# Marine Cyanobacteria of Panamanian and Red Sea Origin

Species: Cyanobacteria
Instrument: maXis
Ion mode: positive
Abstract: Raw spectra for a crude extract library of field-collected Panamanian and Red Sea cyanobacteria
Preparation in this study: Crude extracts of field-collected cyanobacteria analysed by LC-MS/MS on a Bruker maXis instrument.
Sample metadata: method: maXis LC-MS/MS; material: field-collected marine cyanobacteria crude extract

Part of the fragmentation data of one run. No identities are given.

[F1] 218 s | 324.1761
158.119 6
181.078 5
196.148 7
197.073 6
200.966 7
209.077 6
213.101 7
223.102 8
264.062 7
307.163 5
309.226 6
322.167 9
324.177 100

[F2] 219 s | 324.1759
122.058 8
175.066 9
210.190 8
277.105 8
306.168 6
313.186 9
322.168 9
324.179 100

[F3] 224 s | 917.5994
114.125 38
341.285 28
352.216 23
353.231 44
369.272 23
478.145 36
505.277 38
511.341 37
512.342 26
542.300 36
565.967 23
677.974 69
789.997 87
917.611 100

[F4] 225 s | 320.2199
107.047 14
109.061 4
160.084 6
189.060 7
195.144 7
241.004 5
261.157 7
301.195 7
302.677 7
304.148 6
313.185 7
315.177 5
317.918 6
320.222 100

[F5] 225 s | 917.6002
114.127 29
341.276 29
342.287 19
369.270 39
677.978 30
739.483 22
740.485 18
745.235 27
800.365 25
917.609 100

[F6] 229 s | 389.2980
71.941 7
138.091 6
140.106 9
144.137 21
145.146 4
149.024 12
154.123 9
158.115 7
188.051 6
205.132 4
228.156 14
246.169 7
289.154 6
301.744 6
316.184 6
351.109 6
351.144 4
357.443 6
371.282 6
387.190 6
387.230 7
387.283 9
389.300 100

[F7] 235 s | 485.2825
114.121 19
158.076 27
181.081 25
187.146 24
227.138 35
239.180 16
281.224 16
319.241 29
325.215 25
337.248 31
337.288 23
338.249 41
375.684 26
410.270 20
412.196 24
412.285 100
413.266 35
430.297 55
448.298 19
448.341 21
466.321 84
467.318 26
468.322 17
470.293 39
474.770 53
475.280 32
476.775 23
483.236 25
483.290 15
483.349 15
485.285 36

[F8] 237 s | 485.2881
121.100 53
160.117 30
161.138 26
199.134 24
209.128 77
213.160 32
231.185 36
241.142 46
241.188 26
243.085 38
274.141 23
319.247 64
324.355 24
337.250 41
365.025 52
412.280 93
413.266 62
430.292 74
431.300 28
435.207 23
448.300 37
466.310 59
467.327 40
468.250 28
470.183 28
470.266 30
470.294 51
478.289 24
482.298 26
483.234 43
483.283 68
485.289 100

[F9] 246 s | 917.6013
114.127 16
115.084 11
134.095 11
180.100 6
239.148 6
308.188 5
341.275 16
342.280 6
348.048 8
352.219 30
367.167 7
369.270 67
370.283 17
371.229 7
372.218 5
390.236 9
488.281 6
488.324 9
504.259 9
511.255 6
511.349 29
512.350 10
515.294 13
527.296 7
531.335 18
532.307 6
550.334 7
677.964 13
722.471 5
739.477 6
739.518 10
744.910 6
789.985 12
900.585 8
915.607 6
917.607 100

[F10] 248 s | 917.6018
93.941 5
98.055 8
114.128 23
115.088 7
160.098 5
160.130 7
210.151 7
211.145 4
265.158 7
281.199 5
283.168 5
337.192 6
341.277 16
342.279 8
343.241 8
352.223 22
353.220 6
369.274 37
370.274 17
390.259 5
448.257 10
453.732 5
483.257 5
483.352 12
502.232 5
511.346 47
512.352 20
513.344 8
532.317 7
626.446 5
721.494 6
739.535 7
741.500 5
900.576 12
901.584 10
917.604 100

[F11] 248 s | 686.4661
98.058 13
114.127 35
115.085 13
115.132 7
122.864 7
160.134 6
174.106 6
192.069 7
194.116 5
283.161 5
284.164 7
294.136 13
300.199 18
301.173 9
311.168 8
313.252 10
318.198 5
321.162 8
341.275 35
342.287 13
343.280 5
345.130 7
352.228 28
369.276 35
370.286 10
376.193 6
402.233 5
453.739 12
483.336 5
488.290 6
489.307 5
505.262 5
511.356 5
529.825 6
684.368 8
686.468 100

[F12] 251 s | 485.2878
145.101 8
157.101 8
158.083 9
161.136 8
185.134 8
199.147 10
209.133 13
210.134 8
211.152 14
212.148 8
213.161 10
223.146 9
225.163 10
227.141 10
228.142 8
229.157 21
231.172 7
319.239 37
320.250 12
337.252 41
338.252 26
393.253 13
412.285 89
413.282 38
430.297 48
431.300 16
448.303 58
449.305 18
466.314 88
467.321 24
468.333 8
470.284 30
471.287 10
476.285 9
482.330 8
485.290 100

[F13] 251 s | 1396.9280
227.183 2
250.300 3
337.243 6
412.283 33
413.287 15
414.287 3
430.294 62
431.295 21
432.313 3
448.306 61
449.307 18
450.314 4
465.659 2
466.314 100
467.320 32
468.316 4
469.325 3
834.411 3
931.627 69
931.788 3
932.628 36
932.817 2
933.626 16
934.626 5
954.575 2
1396.914 7

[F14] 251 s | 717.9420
161.134 11
227.143 8
229.172 7
306.192 6
319.241 11
320.245 6
337.251 18
338.253 9
355.260 7
368.739 6
412.282 89
413.283 19
414.290 7
414.319 9
429.510 7
430.295 24
431.303 11
448.309 23
449.313 9
466.315 47
467.314 14
467.407 6
474.262 6
485.793 7
486.753 6
488.298 20
488.805 7
504.261 100
504.450 6
505.264 34
506.268 13
508.242 7
522.270 16
523.274 6
584.274 7
717.945 28

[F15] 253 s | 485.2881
100.114 23
109.100 14
158.076 17
188.054 14
195.110 15
200.179 15
209.132 17
211.149 24
213.161 19
227.141 24
233.175 16
285.187 15
319.237 24
337.249 46
338.261 18
339.259 21
377.270 16
381.659 18
393.251 16
393.751 31
396.141 13
407.228 20
412.283 100
413.271 13
414.261 21
430.294 66
431.306 22
448.305 31
464.322 20
466.315 71
467.321 24
470.289 18
471.769 15
476.274 16
482.325 20
485.291 81

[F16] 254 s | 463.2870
100.111 7
114.127 26
114.996 7
134.094 9
161.132 10
173.139 10
185.134 11
199.144 13
209.134 20
212.153 7
213.163 16
214.150 7
221.180 7
227.147 7
227.175 11
243.180 7
250.143 8
255.174 7
269.232 8
272.141 9
295.240 17
319.245 18
328.257 12
328.661 7
337.251 43
357.770 7
395.823 7
412.283 96
413.290 23
429.242 9
430.295 63
431.297 24
448.302 28
451.295 7
454.784 10
463.288 100

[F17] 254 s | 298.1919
108.082 9
108.101 7
119.086 5
122.096 10
123.108 4
124.108 5
125.091 6
126.046 7
126.123 5
127.030 7
135.119 8
136.110 13
137.113 5
138.127 17
148.112 5
150.128 25
151.134 10
157.115 6
162.121 11
164.146 8
165.150 6
169.119 6
188.145 7
190.159 6
193.182 8
213.940 7
216.163 9
242.038 8
244.204 5
257.245 6
280.182 22
281.186 10
282.185 9
296.167 11
298.194 100

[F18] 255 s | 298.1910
57.084 3
96.078 2
102.010 3
105.066 2
108.076 4
110.095 5
111.105 3
112.112 3
122.094 3
124.113 2
125.121 4
136.112 13
137.124 2
138.126 5
148.109 3
149.117 2
150.128 24
151.131 3
152.144 10
159.124 2
162.131 5
164.141 3
165.151 8
188.138 2
190.109 3
190.154 3
205.185 2
228.170 3
238.131 2
244.206 3
257.244 2
280.183 22
281.188 8
282.179 7
296.164 3
298.193 100

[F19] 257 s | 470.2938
100.113 4
105.068 3
114.128 10
115.132 4
140.107 3
148.121 4
160.133 10
179.123 3
193.092 4
200.129 3
268.156 4
320.193 4
335.172 4
338.254 4
352.234 3
369.272 3
393.240 3
413.280 3
431.302 3
440.241 2
442.303 4
450.788 5
451.152 4
451.294 3
458.779 4
461.784 4
468.186 4
470.299 100

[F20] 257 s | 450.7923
98.060 10
100.110 6
107.085 4
114.127 47
115.088 10
119.072 9
134.096 100
135.099 18
140.105 8
146.115 4
158.117 11
160.134 5
179.119 4
194.120 4
228.160 6
240.170 5
242.172 12
265.152 5
283.169 4
319.225 4
327.268 6
341.278 22
342.276 6
355.258 7
356.246 4
361.249 6
363.744 4
369.275 25
370.255 9
400.320 4
414.318 5
443.785 22
444.287 10
448.267 19
449.272 14
450.793 34

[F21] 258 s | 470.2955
98.063 2
114.126 26
115.131 5
121.069 2
134.095 10
160.135 8
161.135 2
248.125 3
266.160 3
272.139 4
280.171 2
282.163 3
300.205 3
314.158 3
341.281 3
345.963 3
370.264 3
374.207 2
381.745 3
413.295 4
429.245 4
450.788 7
450.843 2
451.298 2
451.316 3
451.788 2
455.227 2
461.786 3
462.289 3
467.250 2
470.299 100

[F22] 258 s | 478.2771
114.129 27
115.131 6
134.099 12
143.086 11
201.177 7
209.125 6
223.105 9
251.099 6
266.131 8
268.130 7
283.102 14
284.182 14
286.148 11
292.150 7
296.128 5
308.225 8
311.135 6
319.189 8
337.254 6
339.180 6
341.176 7
341.292 7
356.187 21
358.191 9
389.714 5
417.157 7
425.768 7
426.301 15
427.215 12
427.297 6
444.303 8
463.321 17
476.214 6
476.280 9
476.322 6
478.280 100

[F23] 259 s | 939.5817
114.126 3
507.307 5
519.186 3
572.339 4
604.620 4
710.638 5
780.434 4
780.494 6
794.225 3
798.473 17
799.478 7
800.474 5
937.460 3
937.594 5
939.586 100

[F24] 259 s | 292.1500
119.082 12
135.114 15
137.082 4
145.105 7
188.102 7
231.204 6
273.221 7
281.241 4
290.142 5
290.267 5
292.152 100

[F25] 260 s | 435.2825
105.070 20
109.031 4
114.056 4
114.127 6
134.093 6
160.097 3
161.097 3
172.117 7
178.123 14
190.122 33
191.127 3
319.195 4
324.851 4
338.816 4
409.205 4
417.279 4
418.291 3
419.298 3
432.279 4
433.219 7
433.235 6
433.763 3
435.285 100

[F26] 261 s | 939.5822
114.126 4
477.171 7
752.436 6
798.476 13
799.477 7
844.432 5
939.583 100

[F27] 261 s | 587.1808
114.126 10
139.129 6
194.111 5
295.185 8
329.166 13
369.268 6
450.792 5
453.300 6
470.551 6
485.118 11
486.163 32
487.156 5
499.132 19
500.133 6
504.309 9
504.803 6
513.151 6
514.164 12
572.155 5
584.276 7
585.388 4
587.184 100

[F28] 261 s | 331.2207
107.047 19
107.081 22
113.063 11
119.085 13
123.115 22
168.135 14
269.063 10
295.246 20
312.209 14
329.165 18
329.203 13
329.267 14
331.222 100

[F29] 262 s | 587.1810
114.127 12
134.099 5
188.047 6
301.160 6
317.168 6
322.103 6
337.160 7
445.253 6
454.238 5
457.774 7
485.110 8
486.162 15
487.158 7
493.810 5
499.140 19
500.136 10
504.307 7
513.145 15
516.168 6
570.167 5
584.366 8
585.164 6
585.318 4
587.184 100

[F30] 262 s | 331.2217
105.073 13
107.049 47
117.063 12
132.102 15
135.081 13
140.146 11
153.073 14
198.856 14
329.178 10
329.211 29
331.223 100
